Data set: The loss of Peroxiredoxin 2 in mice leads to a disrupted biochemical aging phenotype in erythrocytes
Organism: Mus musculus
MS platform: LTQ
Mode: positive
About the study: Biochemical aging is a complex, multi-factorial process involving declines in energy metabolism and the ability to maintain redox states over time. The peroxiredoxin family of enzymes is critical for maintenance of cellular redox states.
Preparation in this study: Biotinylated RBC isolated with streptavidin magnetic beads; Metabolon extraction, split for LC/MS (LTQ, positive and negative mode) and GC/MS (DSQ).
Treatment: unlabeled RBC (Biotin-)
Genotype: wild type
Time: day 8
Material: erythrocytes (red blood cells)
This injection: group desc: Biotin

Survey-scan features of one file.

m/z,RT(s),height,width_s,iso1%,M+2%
738.1,284,9.6e4,2,-,-
611.8,285,2.0e5,2,-,-
749.2,285,1.2e5,2,24,-
484.2,285,1.0e5,2,18,9
394.5,285,7.3e4,7,-,-
620.6,285,1.9e5,2,-,-
771.1,285,8.0e4,2,-,-
760.2,285,7.9e4,2,60,-
629.4,286,2.1e5,2,-,-
621.5,286,1.8e5,2,58,20
631.4,286,9.6e4,2,-,-
639.2,286,2.1e5,3,60,-
638.3,286,2.3e5,2,-,-
173.0,286,1.2e5,90,-,-
634.8,286,1.0e5,2,45,-
648.0,287,2.5e5,2,-,-
647.0,287,2.2e5,2,-,-
649.0,287,1.7e5,2,28,-
804.1,287,1.3e5,2,-,-
805.2,287,1.3e5,2,-,-
171.2,287,1.1e5,2,-,-
643.5,287,1.1e5,2,-,-
543.2,287,7.5e4,2,-,-
188.1,287,7.3e4,2,-,-
655.8,287,2.8e5,2,-,-
665.7,287,2.0e5,2,61,-
657.7,287,1.7e5,3,37,-
558.6,287,1.3e5,2,26,17
550.3,287,1.1e5,1,-,-
662.0,287,1.0e5,2,-,-
654.3,287,9.9e4,2,-,-
549.5,287,9.6e4,2,-,-
158.2,287,9.3e4,2,-,-
661.1,287,8.6e4,2,-,-
815.0,287,7.7e4,2,67,-
827.5,287,7.6e4,2,73,-
564.4,288,4.1e5,2,-,-
837.3,288,2.4e5,2,33,-
674.4,288,2.0e5,2,-,-
557.0,288,1.7e5,2,-,-
670.0,288,1.6e5,2,-,-
557.8,288,1.5e5,2,-,-
657.3,288,8.7e4,3,-,-
663.2,288,7.9e4,2,51,-
673.7,288,4.3e5,2,-,-
682.4,288,4.0e5,1,-,-
675.3,288,1.9e5,2,60,-
572.3,288,1.9e5,2,-,-
678.8,288,1.8e5,2,-,-
573.2,288,1.7e5,1,-,-
664.9,288,1.4e5,3,-,-
565.8,288,8.2e4,2,-,-
691.1,288,3.0e5,2,-,-
692.0,288,2.6e5,2,66,-
684.0,288,2.6e5,2,51,27
579.9,288,2.3e5,2,53,26
578.9,288,2.3e5,2,-,-
696.4,288,1.7e5,3,-,-
687.7,288,1.6e5,2,-,-
673.4,288,1.5e5,3,-,-
576.2,288,1.2e5,2,44,-
244.2,288,8.8e4,2,-,-
616.2,289,3.6e6,2,41,5
699.9,289,3.5e5,2,-,-
614.2,289,3.5e5,2,-,-
708.6,289,3.0e5,2,-,-
587.1,289,2.7e5,2,41,-
586.3,289,2.1e5,2,-,-
701.8,289,2.1e5,2,37,-
881.3,289,1.7e5,2,-,-
859.2,289,1.5e5,2,-,-
698.5,289,1.2e5,3,-,-
256.1,289,1.1e5,3,23,-
695.0,289,1.1e5,2,-,-
706.1,289,1.0e5,2,-,-
705.4,289,9.3e4,2,-,-
583.5,289,7.7e4,2,-,-
717.5,289,5.0e5,2,37,-
601.0,289,3.6e5,2,-,-
709.7,289,3.4e5,2,-,-
594.4,289,3.0e5,2,62,-
593.6,289,2.8e5,2,-,-
719.3,289,2.3e5,2,-,-
714.0,289,1.6e5,2,-,-
596.1,289,1.5e5,2,-,-
590.8,289,8.4e4,2,-,-
893.3,289,8.0e4,2,-,-
723.7,289,7.4e4,2,-,-
609.1,290,3.8e5,1,51,23
608.3,290,3.7e5,2,-,-
736.1,290,2.6e5,3,-,-
727.2,290,2.2e5,2,-,-
731.6,290,1.2e5,2,-,-
903.3,290,9.6e4,1,-,-
604.2,290,9.3e4,2,-,-
724.6,290,9.3e4,3,-,-
448.0,290,8.9e4,2,-,-
715.9,290,8.7e4,2,-,-
606.1,290,8.5e4,2,-,-
598.3,290,7.9e4,2,-,-
712.7,290,7.8e4,2,-,-
623.1,290,3.7e5,2,-,-
743.9,290,3.1e5,2,-,-
737.0,290,2.9e5,2,-,-
744.9,290,2.7e5,2,64,20
638.5,290,2.3e5,2,-,-
754.8,290,1.7e5,2,-,-
627.4,290,1.3e5,2,42,-
620.0,290,1.2e5,4,-,-
733.6,290,9.0e4,2,-,-
740.3,290,8.6e4,2,-,-
926.7,290,7.6e4,1,-,-
631.0,290,4.7e5,1,29,-
637.6,290,2.9e5,2,-,-
645.8,290,2.9e5,3,58,-
630.3,290,2.9e5,2,-,-
752.7,290,2.5e5,2,-,-
761.5,290,2.4e5,2,-,-
762.4,290,2.0e5,2,-,-
763.3,290,1.6e5,2,34,-
749.2,290,1.5e5,1,-,-
754.1,290,1.2e5,2,-,-
757.9,290,1.1e5,2,-,-
766.8,290,9.3e4,1,58,-
633.7,290,8.9e4,1,-,-
936.5,290,8.9e4,2,-,-
228.2,290,7.4e4,2,-,-
652.4,291,3.5e5,2,55,-
645.0,291,3.5e5,2,-,-
771.4,291,2.9e5,2,49,-
646.0,291,2.9e5,4,-,-
779.0,291,1.9e5,1,-,-
654.1,291,1.8e5,2,35,27
642.2,291,1.5e5,2,-,-
561.7,291,1.0e5,2,-,-
775.5,291,8.9e4,3,-,-
644.0,291,8.4e4,4,-,-
659.8,291,3.3e5,2,-,-
788.0,291,2.0e5,2,63,-
805.5,291,1.5e5,2,58,-
668.3,291,1.5e5,4,43,-
675.4,291,1.2e5,4,58,-
574.3,291,1.2e5,4,-,-
568.1,291,1.1e5,2,-,-
556.0,291,9.1e4,2,-,-
658.1,291,8.4e4,2,-,-
568.9,291,8.3e4,5,-,-
593.2,292,1.7e5,2,-,-
681.8,292,1.6e5,1,-,-
574.5,292,1.4e5,2,-,-
586.9,292,1.4e5,2,-,-
675.8,292,1.2e5,3,-,-
599.4,292,1.2e5,2,-,-
814.5,292,1.1e5,2,-,-
678.9,292,1.0e5,2,-,-
666.8,292,1.0e5,3,-,-
823.1,292,9.7e4,2,77,-
671.5,292,8.0e4,4,-,-
686.2,292,7.9e4,2,64,-
668.7,292,7.8e4,4,-,-
582.3,292,7.5e4,2,-,-
600.0,292,1.4e5,2,-,-
593.8,292,1.1e5,2,-,-
605.6,292,9.6e4,4,-,-
606.6,292,9.6e4,4,30,-
689.7,292,9.0e4,2,69,-
607.0,292,8.9e4,2,-,-
704.9,292,7.4e4,2,-,-
718.4,292,1.1e5,3,-,-
612.2,292,1.0e5,2,-,-
613.1,292,9.2e4,2,-,-
186.2,293,7.3e5,2,15,-
418.2,294,1.1e5,2,-,-
404.2,294,7.5e4,2,28,14
225.2,295,1.2e5,2,26,-
218.1,295,7.4e4,2,-,-
344.3,296,4.3e5,2,21,-
288.3,296,2.4e5,2,23,-
377.2,297,7.7e4,2,34,-
347.0,298,1.5e5,2,-,-
346.1,298,1.3e5,2,-,-
345.0,298,7.3e4,2,-,-
394.5,299,9.9e4,5,-,-
370.4,299,9.8e4,2,27,-
332.3,300,1.9e5,3,29,13
102.2,302,2.8e5,156,-,-
248.0,302,1.6e5,2,20,24
394.5,302,7.9e4,2,-,-
316.3,302,9.2e4,2,-,-
231.1,302,8.2e4,2,-,-
372.3,303,2.9e5,2,28,8
292.1,303,2.5e5,2,18,-
297.2,303,1.5e5,2,26,-
300.2,304,5.9e5,2,24,-
232.0,304,3.7e5,2,17,-
269.2,304,2.0e5,2,-,-
398.4,304,1.8e5,2,39,-
264.0,304,1.6e5,2,26,-
215.2,304,1.2e5,2,-,-
263.3,304,7.9e4,2,-,-
302.3,305,6.6e5,2,17,-
448.4,305,4.7e5,1,31,-
291.2,305,9.9e4,2,-,-
424.4,305,5.5e5,1,27,-
254.1,305,1.2e5,2,-,-
286.0,305,7.4e4,2,-,-
432.0,306,4.6e6,1,26,5
437.2,306,8.6e5,1,29,6
431.4,306,5.8e5,2,-,-
474.0,306,3.8e5,1,30,7
850.8,306,3.0e5,1,62,25
846.8,306,2.1e5,1,-,-
446.1,306,1.4e5,2,30,-
149.2,306,1.0e5,2,-,-
854.8,306,9.3e4,1,34,-
866.7,306,7.8e4,2,-,-
239.2,306,8.1e4,3,-,-
450.3,306,7.8e4,2,23,-
400.3,307,2.6e6,1,27,6
426.4,307,1.8e6,1,28,6
418.1,307,2.4e5,2,-,-
417.2,307,3.2e5,2,-,-
419.1,307,2.8e5,7,33,27
416.1,307,1.8e5,2,-,-
441.3,308,1.2e5,4,-,-
452.4,308,8.7e4,2,-,-
414.4,308,7.3e4,2,-,-
267.2,308,8.1e5,1,20,-
430.4,308,2.4e5,2,-,-
262.0,309,2.7e6,1,14,3
245.1,309,1.1e6,1,-,-
367.3,309,1.0e5,2,-,-
216.1,309,9.5e4,2,-,-
362.1,309,1.3e5,2,-,-
409.3,309,9.1e4,2,-,-
428.4,309,1.3e6,2,26,-
277.2,309,4.0e5,3,-,-
387.2,309,1.1e5,2,-,-
246.0,310,5.5e6,2,15,1
277.9,310,3.6e6,2,16,3
229.2,310,1.9e6,2,16,2
283.2,310,1.7e6,2,15,3
228.4,310,4.7e5,2,-,-
260.1,310,1.0e5,2,-,-
251.2,310,4.6e5,2,16,-
276.4,310,1.1e5,2,-,-
762.3,310,5.1e5,1,-,-
398.3,310,7.4e4,2,-,-
354.2,311,1.4e7,2,19,3
359.3,311,5.6e6,2,18,3
336.9,311,6.2e5,2,18,-
336.3,311,1.5e5,2,-,-
794.1,311,1.4e5,3,63,17
375.3,311,7.5e4,3,-,-
389.3,311,2.0e5,2,-,-
732.3,311,1.9e5,1,46,30
477.2,311,7.5e4,3,-,-
384.2,312,2.1e5,2,-,-
376.2,312,1.4e5,2,-,-
324.3,312,2.5e7,2,23,3
346.3,312,3.3e6,2,21,3
323.5,312,2.6e6,2,-,-
647.1,312,2.0e6,2,-,-
669.3,312,1.4e6,2,54,11
668.4,312,4.4e5,2,-,-
377.5,312,3.8e5,2,18,-
764.3,312,3.5e5,9,39,-
322.4,312,2.7e5,2,-,-
345.4,312,2.5e5,2,-,-
645.4,312,1.7e5,2,-,-
763.6,312,1.4e5,3,-,-
383.1,312,1.1e5,3,-,-
777.3,312,1.0e5,2,-,-
340.8,312,7.7e4,2,-,-
382.4,312,1.1e5,2,-,-
321.3,312,8.7e4,2,-,-
746.3,313,1.8e6,2,38,14
778.0,313,3.4e5,2,34,20
768.5,313,1.3e5,1,58,-
426.2,314,7.5e4,4,-,-
760.3,314,2.2e5,2,43,-
260.0,314,4.3e5,2,18,-
297.2,314,1.6e5,2,28,-
291.9,314,1.5e5,2,24,-
367.3,314,1.5e5,2,-,-
243.2,314,1.3e5,2,-,-
660.3,314,9.2e4,2,52,-
362.2,315,9.7e4,3,-,-
445.4,315,1.1e5,5,-,-
422.4,315,8.0e4,4,-,-
546.3,316,1.9e5,2,36,-
805.8,316,7.7e4,3,-,-
441.3,316,2.9e5,6,32,11
774.3,316,2.6e5,2,52,18
423.1,316,2.5e5,4,33,-
853.3,316,1.9e5,2,-,-
863.0,316,1.8e5,3,49,17
434.5,316,1.3e5,3,-,-
272.1,316,8.5e4,3,-,-
857.7,316,8.2e4,4,-,-
435.6,316,3.5e5,3,22,13
322.3,316,2.4e5,2,-,-
646.5,316,7.3e4,2,-,-
329.9,317,5.6e5,2,23,8
329.3,317,2.6e5,2,-,-
313.0,317,2.0e5,2,25,16
335.3,317,1.3e5,2,-,-
372.1,317,1.1e5,2,33,-
746.8,317,1.1e5,3,76,-
857.3,317,8.1e4,4,-,-
419.0,317,1.1e6,5,30,-
858.9,317,4.0e5,4,55,19
273.2,317,1.1e5,2,-,-
290.1,317,1.1e5,2,-,-
279.1,318,6.9e5,2,20,5
301.2,318,1.7e5,2,-,-
853.6,318,1.7e5,3,74,-
337.9,318,1.6e5,2,18,-
852.8,318,1.5e5,2,-,-
858.2,318,1.3e5,5,-,-
718.8,318,1.2e5,3,-,-
376.1,318,1.1e5,3,-,-
411.4,318,9.0e4,14,-,-
434.0,318,8.5e4,6,-,-
477.9,318,2.2e5,5,-,-
278.4,318,9.2e4,4,-,-
311.3,318,1.9e5,2,30,-
305.8,318,1.5e5,2,-,-
728.8,318,9.8e4,2,42,-
274.0,319,6.5e5,2,16,-
257.2,319,2.7e5,2,19,-
399.1,319,2.0e5,2,-,-
435.0,319,2.0e5,2,-,-
386.2,319,1.0e5,3,-,-
256.4,319,7.7e4,2,-,-
574.3,320,8.0e4,2,45,-
832.2,320,8.8e4,13,-,-
400.1,321,4.8e5,2,44,14
405.3,321,1.7e5,2,36,-
376.1,321,1.3e5,2,41,-
381.3,321,9.5e4,4,-,-
290.1,321,1.8e5,2,27,-
399.5,321,1.1e5,2,-,-
636.2,321,8.8e4,8,-,-
383.3,321,7.2e4,6,-,-
668.5,322,7.7e4,4,-,-
130.2,322,7.6e4,21,-,-
396.1,322,5.8e5,3,26,-
550.6,322,1.6e5,2,54,-
344.1,322,1.1e5,2,-,-
385.4,322,9.4e4,5,-,-
380.2,322,1.6e5,2,-,-
500.2,322,1.2e5,2,37,-
288.1,322,1.1e5,2,-,-
302.1,322,9.6e4,2,-,-
520.1,323,2.7e5,2,30,20
304.1,323,2.3e5,2,25,-
833.4,323,9.1e4,9,-,-
426.2,323,9.1e4,4,-,-
214.3,324,3.1e5,2,16,-
348.1,324,7.3e4,2,-,-
472.2,325,3.9e5,2,34,9
811.5,325,1.4e5,9,-,-
477.4,325,1.0e5,2,-,-
400.1,325,9.2e4,2,-,-
380.2,325,1.7e5,2,-,-
471.5,325,8.6e4,2,-,-
804.5,325,7.9e4,5,79,-
526.1,326,1.9e6,2,27,-
548.3,326,2.6e5,2,35,11
782.4,326,2.5e5,4,47,18
444.1,326,7.9e4,3,-,-
544.3,326,3.7e5,2,32,-
470.2,326,2.5e5,2,31,-
566.3,326,8.2e4,1,44,-
502.1,326,3.5e6,2,28,-
524.3,326,4.4e5,2,51,-
520.3,327,4.9e5,2,37,-
542.3,327,1.1e5,2,42,-
426.0,327,3.6e5,3,36,-
478.1,327,2.3e5,2,29,-
654.0,327,2.0e5,2,38,12
637.3,327,1.5e5,2,30,-
810.4,327,8.5e4,2,-,-
766.4,327,8.5e4,2,-,-
634.4,328,2.0e5,3,36,-
678.4,328,1.7e5,2,35,14
722.4,328,1.2e5,2,35,-
414.2,328,7.5e5,2,29,5
528.2,328,3.8e5,2,36,-
546.3,328,3.4e5,2,33,-
590.4,328,2.4e5,2,39,12
550.3,328,1.0e5,2,-,-
595.4,328,8.6e4,2,34,-
318.2,328,7.8e4,3,-,-
431.3,328,7.7e4,7,-,-
458.2,328,5.7e5,2,27,8
419.3,328,3.3e5,3,-,-
463.4,328,2.8e5,2,32,-
507.4,328,1.9e5,2,35,19
